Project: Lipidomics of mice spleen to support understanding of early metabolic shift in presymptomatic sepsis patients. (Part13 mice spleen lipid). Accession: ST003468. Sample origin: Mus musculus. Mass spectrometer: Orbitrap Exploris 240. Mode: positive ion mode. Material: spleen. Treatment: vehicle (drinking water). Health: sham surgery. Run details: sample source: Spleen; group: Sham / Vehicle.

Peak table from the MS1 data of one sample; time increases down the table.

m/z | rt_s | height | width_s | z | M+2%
1310.299 | 840 | 7.3e5 | 4 | - | -
1328.310 | 840 | 5.7e5 | 14 | - | -
1288.270 | 840 | 5.6e5 | 10 | - | -
1392.191 | 840 | 9.7e5 | 6 | - | -
669.543 | 840 | 7.5e5 | 3 | - | -
1308.295 | 840 | 6.9e5 | 4 | - | -
1416.221 | 840 | 5.5e5 | 3 | - | -
633.506 | 840 | 5.4e5 | 6 | - | -
724.534 | 840 | 4.2e5 | 12 | - | -
628.552 | 841 | 1.2e6 | 6 | 1 | -
803.671 | 841 | 9.0e5 | 6 | 1 | -
744.241 | 841 | 6.7e5 | 3 | - | -
745.243 | 841 | 5.3e5 | 3 | - | -
746.242 | 841 | 4.9e5 | 3 | - | -
1160.365 | 841 | 4.7e5 | 4 | - | -
649.481 | 841 | 3.7e5 | 5 | - | -
1158.366 | 841 | 3.4e5 | 3 | - | -
776.653 | 842 | 1.6e6 | 5 | 1 | -
808.622 | 842 | 1.0e6 | 5 | 1 | -
626.572 | 842 | 7.6e5 | 3 | - | -
967.317 | 842 | 7.4e5 | 4 | 1 | -
966.316 | 842 | 6.8e5 | 5 | - | -
631.527 | 842 | 5.3e5 | 3 | - | -
1247.287 | 842 | 5.0e5 | 3 | 1 | 49
1282.313 | 842 | 4.5e5 | 3 | - | -
1217.238 | 842 | 4.0e5 | 3 | - | -
1280.314 | 842 | 3.5e5 | 3 | - | -
624.237 | 842 | 3.4e5 | 12 | - | -
1218.256 | 842 | 4.2e6 | 4 | 1 | -
1102.318 | 842 | 2.1e6 | 5 | 1 | -
1116.336 | 842 | 1.9e6 | 12 | 1 | 80
1140.734 | 842 | 1.6e6 | 4 | 1 | 33
1203.226 | 842 | 1.3e6 | 4 | - | -
1095.217 | 842 | 1.2e6 | 4 | 1 | 99
1079.236 | 842 | 1.1e6 | 3 | - | -
1197.139 | 842 | 9.8e5 | 5 | 1 | -
1202.226 | 842 | 9.1e5 | 5 | - | -
1067.645 | 842 | 7.1e5 | 3 | 1 | -
1177.037 | 842 | 5.5e5 | 3 | - | -
739.552 | 842 | 5.2e5 | 17 | - | -
1041.255 | 842 | 5.0e5 | 3 | - | -
1178.383 | 842 | 5.0e5 | 4 | - | -
949.199 | 842 | 4.9e5 | 3 | 1 | 97
1192.231 | 842 | 3.6e5 | 3 | 1 | -
1080.240 | 843 | 1.5e6 | 5 | 1 | 67
1208.299 | 843 | 1.1e6 | 2 | - | -
1159.183 | 843 | 7.2e5 | 4 | 1 | -
1039.249 | 843 | 5.5e5 | 4 | - | -
812.698 | 843 | 4.3e5 | 3 | - | -
654.568 | 844 | 2.3e6 | 7 | - | -
666.687 | 844 | 1.2e6 | 5 | 1 | -
593.598 | 844 | 1.2e6 | 5 | 1 | -
828.684 | 844 | 8.6e5 | 6 | 1 | -
710.629 | 844 | 6.0e5 | 7 | 1 | -
686.439 | 844 | 5.5e5 | 18 | - | -
966.226 | 844 | 2.2e6 | 3 | 1 | 79
652.588 | 844 | 1.5e6 | 4 | 1 | -
1227.302 | 844 | 1.2e6 | 3 | - | -
657.544 | 844 | 8.7e5 | 4 | 1 | -
659.522 | 844 | 8.5e5 | 7 | - | -
1476.243 | 844 | 5.7e5 | 9 | - | -
1282.379 | 844 | 5.7e5 | 3 | - | -
701.410 | 844 | 4.9e5 | 12 | - | -
696.614 | 844 | 4.0e5 | 5 | - | -
656.576 | 844 | 3.4e5 | 5 | - | -
1481.241 | 844 | 3.3e5 | 8 | - | -
878.699 | 845 | 9.7e5 | 5 | 1 | -
955.758 | 845 | 4.0e5 | 8 | - | -
673.517 | 845 | 3.5e5 | 3 | - | -
672.593 | 846 | 5.5e5 | 3 | - | -
928.759 | 846 | 4.2e5 | 8 | - | -
677.549 | 846 | 3.6e5 | 3 | - | -
655.570 | 846 | 1.2e6 | 7 | - | -
653.548 | 846 | 7.7e5 | 4 | - | -
648.593 | 846 | 6.9e5 | 4 | 1 | -
852.685 | 846 | 6.5e5 | 7 | 1 | -
675.495 | 846 | 5.5e5 | 6 | - | -
810.638 | 846 | 5.2e5 | 6 | 1 | -
631.566 | 846 | 4.9e5 | 3 | 1 | -
660.526 | 846 | 3.9e5 | 5 | - | -
1010.252 | 846 | 3.7e5 | 3 | 1 | 86
1144.273 | 847 | 4.2e6 | 3 | 1 | 82
634.614 | 847 | 1.3e6 | 3 | 1 | -
1137.172 | 847 | 1.1e6 | 3 | 1 | 63
1143.263 | 847 | 6.6e5 | 3 | - | -
950.802 | 847 | 6.3e5 | 9 | 1 | -
1165.283 | 847 | 6.3e5 | 5 | 1 | -
1142.265 | 847 | 4.7e5 | 3 | - | -
666.641 | 847 | 4.5e5 | 4 | - | -
616.603 | 847 | 4.2e5 | 3 | - | -
912.709 | 847 | 4.1e5 | 5 | 1 | -
674.608 | 847 | 4.1e5 | 4 | - | -
1100.217 | 847 | 4.0e5 | 7 | 1 | 72
707.703 | 847 | 3.8e5 | 3 | - | -
1299.345 | 847 | 3.6e5 | 3 | - | -
927.746 | 847 | 3.5e5 | 6 | - | -
1158.289 | 848 | 3.0e6 | 3 | 1 | 101
1190.312 | 848 | 2.3e6 | 5 | 1 | 110
1263.358 | 848 | 1.6e6 | 3 | 1 | 69
1262.357 | 848 | 1.1e6 | 3 | - | -
